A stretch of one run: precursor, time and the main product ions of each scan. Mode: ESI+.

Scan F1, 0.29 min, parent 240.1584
148.075, int 9999
130.064, int 4419
121.064, int 4384
133.052, int 4321
120.081, int 1748
91.054, int 1423
117.056, int 1163
149.077, int 1074
134.055, int 1033
103.054, int 965

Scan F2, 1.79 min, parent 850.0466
807.999, int 9999
809.012, int 1671
808.121, int 1623
723.914, int 1102
781.587, int 1083
445.693, int 1016
641.814, int 807
206.051, int 788
675.964, int 760
584.156, int 702

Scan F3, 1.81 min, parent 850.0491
808.000, int 9999
808.996, int 2500
709.099, int 1020
672.824, int 785
188.071, int 758
707.374, int 695
808.179, int 677
597.842, int 659
810.042, int 659
666.171, int 632

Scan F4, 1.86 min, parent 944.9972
944.995, int 9999
403.065, int 3582
680.318, int 2914
177.100, int 2245
803.490, int 2111
696.031, int 1925
368.219, int 1872
233.074, int 1845
586.826, int 1845
209.075, int 1791

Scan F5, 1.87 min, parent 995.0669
922.009, int 9999
923.009, int 1760
922.133, int 1549
924.017, int 1402
923.070, int 1384
334.129, int 962
717.336, int 953
499.981, int 770
530.748, int 596
169.133, int 586

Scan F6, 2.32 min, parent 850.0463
808.001, int 9999
809.004, int 2461
469.121, int 1036
323.856, int 875
250.186, int 712
463.212, int 656
660.332, int 640
811.875, int 623
161.017, int 591
687.604, int 591

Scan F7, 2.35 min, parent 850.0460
807.998, int 9999
850.036, int 1288
809.001, int 1016
285.982, int 876
315.108, int 784
169.981, int 698
217.078, int 698
587.988, int 613
452.329, int 582
761.030, int 566

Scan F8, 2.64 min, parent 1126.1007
205.097, int 9999
188.072, int 6987
922.005, int 3071
726.982, int 913
806.250, int 836
334.130, int 785
963.363, int 776
670.769, int 759
206.100, int 716
188.038, int 708

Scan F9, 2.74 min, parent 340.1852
110.071, int 9999
273.137, int 3266
136.077, int 2968
129.101, int 1723
300.196, int 1622
228.179, int 1488
84.079, int 1367
183.123, int 1279
113.072, int 1219
185.129, int 1212

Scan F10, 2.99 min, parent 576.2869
576.287, int 9999
348.166, int 3420
110.071, int 1048
471.238, int 718
321.175, int 703
320.169, int 627
234.145, int 573
349.166, int 569
471.737, int 533
229.118, int 442

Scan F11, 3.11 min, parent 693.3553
373.208, int 9999
136.075, int 3383
256.128, int 2785
435.194, int 2588
355.195, int 2419
215.142, int 2320
374.210, int 1816
110.071, int 1482
219.131, int 1217
321.165, int 1122

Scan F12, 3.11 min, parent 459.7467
215.137, int 9999
272.161, int 5624
229.153, int 4576
229.117, int 4534
201.121, int 4141
129.101, int 3986
175.106, int 3843
230.076, int 3499
200.137, int 3130
326.146, int 2923

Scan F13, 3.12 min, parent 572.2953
229.154, int 9999
328.218, int 2193
230.155, int 1687
572.293, int 1348
203.102, int 1186
245.078, int 1174
215.141, int 1171
258.142, int 1118
120.083, int 1063
243.135, int 1028

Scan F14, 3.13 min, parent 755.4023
230.115, int 9999
526.297, int 9994
755.408, int 7665
515.245, int 5659
343.198, int 5634
498.304, int 5458
325.151, int 4289
413.216, int 3947
509.273, int 3203
385.218, int 3044

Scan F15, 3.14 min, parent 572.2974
229.154, int 9999
203.103, int 2600
464.721, int 2593
416.199, int 1931
245.078, int 1880
110.073, int 1410
337.685, int 1316
507.273, int 1267
507.768, int 1236
244.128, int 1188

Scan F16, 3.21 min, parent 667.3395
230.114, int 9999
297.154, int 3779
325.150, int 2978
343.199, int 1222
279.096, int 1164
129.102, int 1068
251.102, int 1017
231.112, int 968
215.139, int 852
213.086, int 843

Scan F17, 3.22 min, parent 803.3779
803.381, int 9999
415.252, int 6235
668.287, int 6210
686.300, int 4545
669.289, int 4065
555.209, int 3076
472.279, int 3054
687.304, int 2907
559.307, int 2666
658.296, int 2241

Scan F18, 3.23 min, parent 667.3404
230.113, int 9999
297.156, int 3686
325.149, int 2447
326.154, int 1317
231.116, int 1120
213.089, int 1110
129.101, int 977
438.234, int 959
343.194, int 828
229.152, int 790

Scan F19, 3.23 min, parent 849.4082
849.408, int 9999
502.250, int 2103
348.167, int 684
807.998, int 667
503.252, int 542
639.298, int 357
349.170, int 335
847.393, int 335
718.315, int 322
290.171, int 272

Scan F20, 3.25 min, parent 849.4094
849.407, int 9999
502.245, int 1958
348.165, int 1623
503.251, int 787
808.005, int 491
661.296, int 371
349.167, int 369
229.153, int 346
314.135, int 316
560.241, int 312

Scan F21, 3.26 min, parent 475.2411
201.123, int 9999
129.101, int 6796
215.137, int 6093
110.070, int 5004
159.089, int 4336
136.074, int 3618
86.096, int 3391
120.079, int 3391
203.096, int 3322
132.101, int 3132

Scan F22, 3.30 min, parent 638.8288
414.235, int 9999
215.140, int 6254
400.219, int 3818
481.276, int 3730
637.317, int 3239
382.213, int 3127
526.295, int 2798
243.138, int 2416
636.285, int 2272
499.283, int 2242

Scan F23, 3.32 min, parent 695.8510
695.852, int 9999
244.093, int 5654
357.174, int 4306
358.177, int 2081
613.329, int 2016
574.307, int 1959
567.284, int 1855
514.263, int 1797
684.361, int 1693
497.237, int 1637

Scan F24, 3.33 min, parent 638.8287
414.230, int 9999
382.210, int 6347
215.137, int 3857
229.118, int 3459
229.155, int 3205
481.279, int 2788
413.207, int 2646
493.201, int 2519
400.221, int 2481
345.190, int 2474

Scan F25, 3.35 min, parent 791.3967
435.188, int 9999
791.395, int 2827
286.177, int 2120
436.195, int 1409
357.214, int 1285
506.232, int 1238
251.107, int 791
173.090, int 686
437.190, int 648
417.179, int 567

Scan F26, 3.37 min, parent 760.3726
760.375, int 9999
229.118, int 5288
454.229, int 4641
201.123, int 3579
405.180, int 3393
203.100, int 3298
497.234, int 3237
300.159, int 3210
230.114, int 2964
717.373, int 2929

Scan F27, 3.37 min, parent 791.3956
435.189, int 9999
791.391, int 3210
286.175, int 2790
229.155, int 2401
506.229, int 1640
559.238, int 1322
787.391, int 1232
436.194, int 1180
788.449, int 1141
437.194, int 1130

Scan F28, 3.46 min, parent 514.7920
514.792, int 9999
215.138, int 2885
286.174, int 2052
243.136, int 1767
385.218, int 1669
512.331, int 1383
201.122, int 1378
229.116, int 1252
251.150, int 1216
216.142, int 1181

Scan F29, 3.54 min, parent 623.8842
623.884, int 9999
261.159, int 2700
361.171, int 2463
621.328, int 1913
229.152, int 1907
156.079, int 1721
622.320, int 1568
491.219, int 1433
346.141, int 1366
622.025, int 1312

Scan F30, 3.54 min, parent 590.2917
136.075, int 9999
239.103, int 9960
229.154, int 9472
182.082, int 7665
346.124, int 6962
357.176, int 6860
215.137, int 5800
392.214, int 5356
243.133, int 5283
439.229, int 4907

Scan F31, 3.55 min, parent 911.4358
911.435, int 9999
371.227, int 4389
663.335, int 3442
258.145, int 3320
541.212, int 3093
534.290, int 2993
792.375, int 2693
422.157, int 2280
654.293, int 1362
249.109, int 1348

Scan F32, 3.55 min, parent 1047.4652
1047.466, int 9999
1044.526, int 457
1045.538, int 453
1043.608, int 242
716.290, int 227
585.251, int 212
916.376, int 210
787.325, int 206
438.239, int 198
661.331, int 198

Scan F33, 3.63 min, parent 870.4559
628.328, int 9999
870.457, int 6899
398.167, int 2600
739.356, int 2453
640.289, int 1969
629.337, int 1936
497.234, int 1800
721.344, int 1437
740.370, int 998
287.135, int 945

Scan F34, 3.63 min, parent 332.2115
235.119, int 9999
110.072, int 3859
129.103, int 3152
209.104, int 2265
330.194, int 2250
166.059, int 2092
306.163, int 1694
225.170, int 1567
207.126, int 1531
86.096, int 1368

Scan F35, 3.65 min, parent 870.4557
628.328, int 9999
870.457, int 7177
398.165, int 3955
739.359, int 3913
629.332, int 3383
497.236, int 2500
640.289, int 2480
399.169, int 1482
498.231, int 1318
287.137, int 1255

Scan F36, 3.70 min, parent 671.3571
227.103, int 9999
443.250, int 6391
326.168, int 4514
201.123, int 2705
187.145, int 2092
199.106, int 1926
229.153, int 1885
455.209, int 1606
215.137, int 1451
228.105, int 1326

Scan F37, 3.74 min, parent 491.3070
201.122, int 9999
263.138, int 7626
86.097, int 6576
468.367, int 5151
129.103, int 4677
243.133, int 4531
284.122, int 4304
120.081, int 3864
229.114, int 3603
229.156, int 3547

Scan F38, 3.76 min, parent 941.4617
741.343, int 9999
941.459, int 8197
742.348, int 4336
503.246, int 2319
531.210, int 1886
374.206, int 1490
743.347, int 1463
411.258, int 1194
574.318, int 1160
703.361, int 1066

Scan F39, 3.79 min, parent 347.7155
223.155, int 9999
251.149, int 7050
110.072, int 4787
344.168, int 3066
233.141, int 2074
86.099, int 1754
252.152, int 1583
302.160, int 1537
132.101, int 1409
268.180, int 1351

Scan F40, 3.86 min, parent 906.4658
906.467, int 9999
903.513, int 465
902.505, int 432
793.367, int 261
343.160, int 256
677.385, int 238
904.437, int 204
904.477, int 189
229.153, int 161
215.137, int 153

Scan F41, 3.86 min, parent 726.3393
726.338, int 9999
542.240, int 3454
229.150, int 2553
558.245, int 2359
723.373, int 2201
243.133, int 2148
129.101, int 1941
724.346, int 1869
377.144, int 1723
185.164, int 1633

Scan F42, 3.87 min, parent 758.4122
187.106, int 9999
288.154, int 2333
756.405, int 2212
665.362, int 2176
185.165, int 2012
188.112, int 1738
229.153, int 1734
665.865, int 1628
756.719, int 1388
755.876, int 1344

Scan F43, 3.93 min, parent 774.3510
388.097, int 9999
501.182, int 9062
572.218, int 5663
473.186, int 4782
231.060, int 2700
273.071, int 2610
502.182, int 2337
326.171, int 2163
573.220, int 1814
389.103, int 1510

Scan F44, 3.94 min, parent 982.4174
982.417, int 9999
833.364, int 5053
704.324, int 2915
407.160, int 2549
576.263, int 1730
258.108, int 1682
861.374, int 1560
861.638, int 1495
536.200, int 1396
861.141, int 1257

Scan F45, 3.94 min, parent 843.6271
843.626, int 9999
572.216, int 1275
841.458, int 1189
487.308, int 993
229.155, int 882
643.253, int 810
501.192, int 732
840.391, int 536
805.417, int 528
215.137, int 526

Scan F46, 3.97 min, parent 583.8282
229.154, int 9999
324.143, int 4384
526.292, int 4167
453.248, int 3266
524.279, int 2990
325.189, int 2973
581.328, int 2910
325.151, int 2641
438.234, int 2556
120.080, int 2390

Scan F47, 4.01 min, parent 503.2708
201.122, int 9999
329.146, int 6562
397.206, int 5288
451.226, int 4543
230.076, int 3486
214.118, int 3022
120.082, int 2763
417.246, int 2741
136.074, int 2700
288.202, int 2279

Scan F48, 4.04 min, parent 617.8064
243.132, int 9999
230.077, int 4069
356.216, int 3103
374.228, int 2934
215.138, int 2666
338.204, int 2005
261.143, int 1860
485.263, int 1732
375.229, int 1525
358.160, int 1500

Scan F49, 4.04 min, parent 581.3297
581.332, int 9999
233.150, int 6069
579.754, int 3984
215.136, int 2810
129.103, int 2795
226.120, int 2472
120.079, int 2140
537.627, int 2057
229.152, int 1710
263.136, int 1645

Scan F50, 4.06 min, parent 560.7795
223.106, int 9999
380.145, int 9374
251.101, int 7494
231.171, int 4458
398.167, int 4377
201.123, int 4128
287.134, int 3420
299.172, int 3283
316.146, int 3022
493.224, int 2470

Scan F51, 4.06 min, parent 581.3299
581.331, int 9999
579.752, int 2634
233.148, int 1908
226.120, int 1564
299.205, int 1543
129.103, int 1368
243.138, int 1116
528.305, int 1042
132.100, int 948
556.779, int 937

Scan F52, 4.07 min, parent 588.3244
233.163, int 9999
588.318, int 5043
261.159, int 4453
120.080, int 4253
573.336, int 3698
344.178, int 3383
231.096, int 2407
390.199, int 1976
215.137, int 1836
159.090, int 1781

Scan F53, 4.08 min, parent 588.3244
344.180, int 9999
231.097, int 8222
233.163, int 7880
120.082, int 4680
227.175, int 4423
261.158, int 4213
573.336, int 3933
215.136, int 3850
457.264, int 3745
588.327, int 3303

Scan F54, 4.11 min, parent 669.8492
263.138, int 9999
120.081, int 3452
166.086, int 2834
667.832, int 2452
313.154, int 2367
539.249, int 1769
669.849, int 1715
329.145, int 1532
667.344, int 1482
323.170, int 1284

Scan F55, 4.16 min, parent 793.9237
790.446, int 9999
791.438, int 6168
776.390, int 5673
505.225, int 4464
530.301, int 3858
415.222, int 3565
289.184, int 3446
645.289, int 3128
777.378, int 3040
662.313, int 3018

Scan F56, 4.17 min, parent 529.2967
129.103, int 9999
233.147, int 9750
215.140, int 9340
517.335, int 6318
230.076, int 5922
243.142, int 4753
186.125, int 4450
226.119, int 4321
529.296, int 4233
120.081, int 4094

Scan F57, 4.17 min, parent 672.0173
263.138, int 9999
323.171, int 3230
585.299, int 1236
264.143, int 1171
533.308, int 1103
295.174, int 1037
579.296, int 1029
669.309, int 903
212.139, int 890
243.169, int 889

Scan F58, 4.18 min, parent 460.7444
120.080, int 9999
230.078, int 9506
279.171, int 5502
431.261, int 4870
302.216, int 4433
202.081, int 4289
217.134, int 3261
86.097, int 3171
118.088, int 2932
281.115, int 2333

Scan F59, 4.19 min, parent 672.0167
263.138, int 9999
323.169, int 3217
264.141, int 2361
585.302, int 1861
600.331, int 1395
434.725, int 1207
159.090, int 1175
212.140, int 1134
533.307, int 1052
462.273, int 927

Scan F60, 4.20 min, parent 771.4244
500.269, int 9999
771.425, int 7821
429.236, int 4914
544.268, int 2303
229.155, int 2273
316.153, int 2202
672.850, int 2087
769.461, int 2026
472.273, int 1802
455.243, int 1587

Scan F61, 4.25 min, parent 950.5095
950.516, int 9999
729.391, int 5239
116.071, int 2362
820.405, int 2296
614.330, int 1974
891.959, int 1836
730.399, int 1710
586.321, int 1681
572.300, int 1615
707.322, int 1615

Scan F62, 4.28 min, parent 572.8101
362.205, int 9999
217.131, int 6259
245.131, int 5419
120.081, int 4755
229.154, int 4687
219.151, int 3838
273.141, int 3161
344.204, int 3147
265.154, int 3054
201.122, int 2234

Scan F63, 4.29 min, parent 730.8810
730.881, int 9999
259.104, int 3933
415.249, int 3144
504.281, int 2727
372.188, int 2680
202.084, int 2583
571.341, int 2395
615.286, int 1487
721.877, int 1450
344.197, int 1433

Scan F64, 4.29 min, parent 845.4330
845.431, int 9999
843.625, int 6508
843.386, int 4106
843.872, int 3740
415.251, int 2397
843.131, int 2176
843.931, int 1173
562.321, int 1113
730.344, int 972
416.256, int 810

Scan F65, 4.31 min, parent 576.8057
219.149, int 9999
120.082, int 5322
362.204, int 4306
300.158, int 4138
564.310, int 3347
576.807, int 2790
247.143, int 2614
245.130, int 2176
417.243, int 1907
201.124, int 1606

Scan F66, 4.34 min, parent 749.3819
745.420, int 9999
746.419, int 9242
229.153, int 6889
747.424, int 6352
749.387, int 5073
486.255, int 3249
615.326, int 2375
719.331, int 2292
263.140, int 2219
348.147, int 2219

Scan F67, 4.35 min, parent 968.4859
968.481, int 9999
966.501, int 9403
548.350, int 6214
852.370, int 3524
441.250, int 3452
818.769, int 2977
351.135, int 2952
860.913, int 2952
118.105, int 2927
849.908, int 2856

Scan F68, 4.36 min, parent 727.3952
187.142, int 9999
215.137, int 7612
727.393, int 4484
330.164, int 2881
229.157, int 2041
216.143, int 1683
485.263, int 1526
86.095, int 1440
671.052, int 1376
502.256, int 1296

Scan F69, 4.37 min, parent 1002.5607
1002.563, int 9999
782.408, int 5790
783.423, int 4453
800.427, int 3906
373.189, int 3537
687.348, int 2827
486.268, int 2663
801.450, int 2402
816.446, int 2402
913.512, int 2263

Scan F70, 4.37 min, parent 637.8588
247.144, int 9999
219.147, int 6259
637.856, int 5366
120.081, int 5043
460.257, int 4709
573.331, int 4018
360.222, int 3261
229.158, int 2563
514.798, int 1881
490.279, int 1700

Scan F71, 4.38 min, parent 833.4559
831.932, int 9999
831.434, int 8783
584.822, int 7157
833.455, int 5908
215.139, int 4179
486.254, int 2990
665.360, int 2839
666.364, int 2342
614.345, int 2209
487.250, int 2085

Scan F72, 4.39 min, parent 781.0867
705.378, int 9999
200.139, int 5331
705.046, int 5126
228.131, int 3186
705.709, int 2419
778.431, int 2085
706.044, int 1997
779.388, int 1986
779.438, int 1201
229.146, int 1095

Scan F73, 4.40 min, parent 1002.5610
1002.561, int 9999
782.418, int 6796
800.428, int 3569
687.345, int 3242
783.419, int 3186
373.184, int 3078
669.335, int 2746
913.512, int 2741
517.295, int 2668
801.430, int 2052

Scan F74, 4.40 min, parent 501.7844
159.091, int 9999
373.187, int 6039
159.111, int 5820
272.174, int 4602
203.137, int 4467
187.107, int 2619
86.097, int 1902
297.153, int 1898
300.174, int 1671
400.252, int 1582

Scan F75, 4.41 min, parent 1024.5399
1024.541, int 9999
1021.558, int 654
839.661, int 598
681.824, int 564
571.334, int 511
1021.093, int 511
120.082, int 485
940.818, int 462
960.162, int 455
393.222, int 436

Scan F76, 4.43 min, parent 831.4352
831.431, int 9999
828.460, int 2815
600.316, int 1742
829.900, int 1389
827.953, int 1214
828.135, int 1034
703.275, int 1008
487.222, int 972
557.291, int 882
666.363, int 871

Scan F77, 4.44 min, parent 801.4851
428.249, int 9999
311.169, int 2946
229.154, int 2230
429.255, int 2108
110.071, int 1946
801.495, int 1777
261.160, int 1708
173.122, int 1592
241.093, int 1369
233.164, int 1293

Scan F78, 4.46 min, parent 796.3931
229.154, int 9999
437.202, int 9770
213.086, int 6235
438.202, int 2597
486.236, int 2189
568.237, int 2134
230.157, int 1888
215.139, int 1575
492.241, int 1315
197.127, int 1210

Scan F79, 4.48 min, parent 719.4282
359.172, int 9999
571.329, int 9232
472.257, int 6508
717.416, int 5400
719.428, int 4765
717.743, int 4711
246.091, int 4245
358.217, int 3830
572.327, int 3112
440.282, int 2573

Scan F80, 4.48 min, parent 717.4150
571.330, int 9999
717.412, int 8505
359.175, int 8485
472.254, int 6440
246.090, int 4231
471.297, int 2856
543.328, int 2563
358.214, int 2561
360.181, int 2367
440.286, int 2367

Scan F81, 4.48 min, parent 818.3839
557.328, int 9999
685.380, int 4443
294.144, int 3867
816.476, int 3645
263.138, int 3227
554.287, int 2732
187.142, int 2367
556.277, int 2252
558.328, int 2131
475.281, int 1941

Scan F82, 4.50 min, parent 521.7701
120.080, int 9999
417.260, int 2250
267.133, int 1564
512.764, int 1463
249.123, int 1307
245.131, int 1282
279.167, int 1019
263.136, int 898
513.266, int 878
217.136, int 848

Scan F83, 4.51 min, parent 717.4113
359.173, int 9999
472.259, int 8505
571.330, int 7660
229.153, int 5761
246.092, int 4997
572.337, int 2724
341.220, int 2052
440.282, int 1763
473.260, int 1715
360.178, int 1562

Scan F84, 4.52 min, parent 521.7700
120.080, int 9999
417.258, int 1662
245.130, int 1555
512.763, int 1267
217.136, int 1258
267.133, int 1143
263.137, int 937
360.153, int 802
121.086, int 700
249.121, int 665

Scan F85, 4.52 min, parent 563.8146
159.091, int 9999
173.127, int 8793
174.128, int 7738
136.081, int 6835
303.100, int 6415
329.152, int 6176
379.230, int 5903
157.137, int 5634
312.159, int 5390
118.086, int 5273

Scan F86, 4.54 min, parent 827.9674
827.963, int 9999
500.268, int 6260
762.411, int 4686
344.181, int 3907
316.148, int 3527
116.068, int 3476
475.259, int 3436
429.235, int 3196
614.329, int 3196
713.384, int 2965

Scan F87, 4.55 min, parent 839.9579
839.963, int 9999
440.218, int 2802
539.267, int 2320
688.310, int 1498
837.414, int 1356
159.094, int 1315
838.423, int 1248
381.183, int 1231
790.361, int 1173
323.175, int 1123

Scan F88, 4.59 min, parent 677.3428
349.150, int 9999
202.082, int 5790
677.342, int 5268
120.081, int 5073
564.317, int 3159
331.139, int 2939
448.216, int 2766
174.086, int 2114
417.245, int 1683
350.153, int 1675

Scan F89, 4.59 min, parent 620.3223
207.112, int 9999
235.109, int 7621
564.310, int 4804
620.326, int 4731
120.081, int 3405
329.144, int 3181
334.177, int 2717
219.154, int 2442
227.172, int 2433
342.198, int 2254

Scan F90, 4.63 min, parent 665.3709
173.129, int 9999
443.248, int 3061
201.126, int 2651
120.079, int 2531
174.131, int 2358
227.179, int 2248
571.311, int 2193
213.088, int 2120
444.268, int 2075
270.143, int 1664

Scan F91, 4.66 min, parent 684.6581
247.108, int 9999
229.152, int 4797
342.205, int 4072
248.117, int 2785
201.122, int 2370
243.141, int 2116
263.142, int 2107
602.981, int 1825
680.332, int 1815
681.840, int 1665

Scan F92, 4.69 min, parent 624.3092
247.110, int 9999
185.165, int 2281
248.116, int 1918
622.032, int 1883
501.258, int 914
213.160, int 795
215.138, int 740
120.082, int 640
249.103, int 622
535.775, int 590

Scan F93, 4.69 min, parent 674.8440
263.138, int 9999
201.129, int 2015
203.065, int 1665
672.126, int 1511
672.353, int 1413
175.087, int 1400
264.147, int 1308
272.156, int 1288
350.141, int 1169
120.083, int 1099

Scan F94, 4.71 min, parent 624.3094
247.111, int 9999
622.034, int 1717
248.114, int 1539
185.166, int 1460
487.267, int 812
328.183, int 749
529.206, int 678
285.135, int 538
247.148, int 521
399.217, int 502

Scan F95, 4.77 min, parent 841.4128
841.413, int 9999
349.151, int 1804
448.221, int 1623
276.119, int 1608
347.158, int 1501
703.858, int 1299
704.354, int 1198
202.083, int 1188
120.079, int 994
796.895, int 929

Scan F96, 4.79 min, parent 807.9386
229.152, int 9999
694.372, int 2218
693.866, int 2085
644.827, int 2021
807.942, int 1732
257.123, int 1496
644.346, int 1144
805.224, int 1113
801.401, int 1027
630.326, int 948

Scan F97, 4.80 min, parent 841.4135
841.411, int 9999
276.120, int 1742
349.147, int 1587
797.392, int 1438
703.858, int 1435
347.154, int 1402
448.217, int 1178
331.142, int 1106
796.892, int 1016
704.355, int 1009

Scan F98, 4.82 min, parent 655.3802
571.324, int 9999
442.268, int 9159
359.175, int 8031
472.259, int 5122
458.243, int 3791
572.333, int 3691
440.285, int 3235
325.188, int 3083
543.323, int 2851
622.354, int 2583

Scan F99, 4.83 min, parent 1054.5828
1054.579, int 9999
760.419, int 3554
518.298, int 2934
923.490, int 2614
924.495, int 1719
631.378, int 1415
490.301, int 1166
761.426, int 1139
519.295, int 1067
537.284, int 951

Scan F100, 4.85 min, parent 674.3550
674.353, int 9999
415.224, int 2075
235.107, int 1680
437.209, int 1257
544.364, int 1231
654.848, int 1222
667.645, int 1204
607.461, int 1159
672.437, int 1159
130.067, int 1132

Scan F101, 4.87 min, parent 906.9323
906.930, int 9999
347.157, int 1457
276.120, int 1212
480.186, int 863
579.259, int 772
898.925, int 755
258.106, int 734
779.917, int 678
862.403, int 657
349.146, int 640

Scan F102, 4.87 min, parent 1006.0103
1006.015, int 9999
943.977, int 2644
546.294, int 1600
263.093, int 1586
284.144, int 1571
1003.094, int 1515
750.645, int 1485
867.932, int 1471
986.915, int 1371
1003.045, int 1371

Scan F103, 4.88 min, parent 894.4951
229.153, int 9999
530.298, int 5585
813.414, int 5273
230.160, int 2037
885.477, int 1867
885.956, int 1723
886.487, int 1655
747.412, int 1460
531.292, int 1426
814.412, int 1400

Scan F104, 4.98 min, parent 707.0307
229.154, int 9999
243.135, int 5478
230.161, int 2590
202.085, int 2065
345.162, int 2065
704.031, int 1771
505.265, int 1525
218.098, int 1489
159.092, int 1477
244.133, int 1477

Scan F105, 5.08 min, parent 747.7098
747.710, int 9999
246.090, int 9864
333.123, int 3629
606.554, int 3454
462.179, int 3285
562.258, int 3211
741.706, int 2329
660.363, int 2255
742.048, int 2145
605.548, int 2034

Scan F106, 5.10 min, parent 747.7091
747.710, int 9999
246.093, int 7923
333.125, int 3243
741.356, int 2672
605.542, int 2431
742.035, int 2348
741.405, int 2205
229.068, int 2197
719.564, int 2017
349.154, int 1829

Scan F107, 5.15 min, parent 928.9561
928.956, int 9999
926.479, int 1420
288.207, int 1003
851.385, int 787
565.310, int 775
201.120, int 747
339.196, int 735
926.998, int 718
927.234, int 718
398.230, int 690

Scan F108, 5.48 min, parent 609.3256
136.075, int 9999
253.116, int 6445
188.102, int 5297
216.098, int 3894
473.244, int 2588
171.076, int 1977
373.692, int 1698
463.206, int 1472
353.222, int 1428
282.187, int 1350

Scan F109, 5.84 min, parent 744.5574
184.074, int 9999
605.549, int 7880
603.538, int 5039
606.553, int 2766
604.533, int 2697
79.053, int 1535
120.079, int 1527
242.160, int 1340
535.032, int 1340
361.276, int 1315

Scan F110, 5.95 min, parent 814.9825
184.074, int 9999
274.093, int 2202
204.086, int 1929
812.550, int 1886
185.074, int 1476
628.538, int 1463
627.535, int 1216
208.005, int 1042
812.671, int 1005
292.102, int 862

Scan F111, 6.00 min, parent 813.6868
184.073, int 9999
264.268, int 1365
627.538, int 1317
185.074, int 945
207.996, int 917
274.093, int 897
168.067, int 880
628.532, int 693
813.696, int 679
366.140, int 603

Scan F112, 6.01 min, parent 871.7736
871.764, int 9999
136.074, int 1688
254.249, int 1385
373.193, int 1330
868.877, int 1174
132.105, int 1055
702.418, int 1055
718.160, int 1037
692.695, int 1027
832.378, int 991

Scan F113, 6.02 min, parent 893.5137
229.154, int 9999
631.557, int 3039
848.975, int 2313
629.552, int 2087
841.467, int 1577
230.158, int 1557
889.639, int 1520
640.368, int 1454
849.855, int 1388
428.254, int 1322

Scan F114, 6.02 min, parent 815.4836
184.073, int 9999
366.137, int 4284
813.686, int 3676
630.613, int 2654
629.548, int 2331
274.088, int 2212
627.534, int 1916
812.676, int 1806
812.601, int 1677
812.552, int 1594

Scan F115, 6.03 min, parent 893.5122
229.154, int 9999
640.367, int 2284
629.544, int 1752
628.523, int 1171
631.554, int 1118
230.156, int 1059
868.512, int 969
630.555, int 921
590.874, int 831
632.558, int 799

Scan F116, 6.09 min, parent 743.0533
605.551, int 9999
603.530, int 8598
437.192, int 6493
184.073, int 5351
438.195, int 2737
415.204, int 1854
604.538, int 1644
606.555, int 1334
203.102, int 1286
314.141, int 1235

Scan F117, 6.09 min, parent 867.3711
453.166, int 9999
454.170, int 1710
437.193, int 1288
455.166, int 812
605.555, int 723
603.530, int 451
604.536, int 357
606.548, int 354
415.211, int 332
455.225, int 247

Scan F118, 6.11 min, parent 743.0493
605.551, int 9999
184.073, int 7738
603.538, int 5707
437.191, int 5624
604.542, int 5327
438.201, int 2383
415.205, int 1595
601.513, int 1212
325.163, int 1155
329.152, int 1093

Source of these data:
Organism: Homo sapiens
Mass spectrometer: maXis
Clinical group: cystic fibrosis
Extract: ethyl acetate and methanol
Method: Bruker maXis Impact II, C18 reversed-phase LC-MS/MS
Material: sputum
Title: Longitudinal CF Sputum Samples
Keywords: Cystic Fibrosis
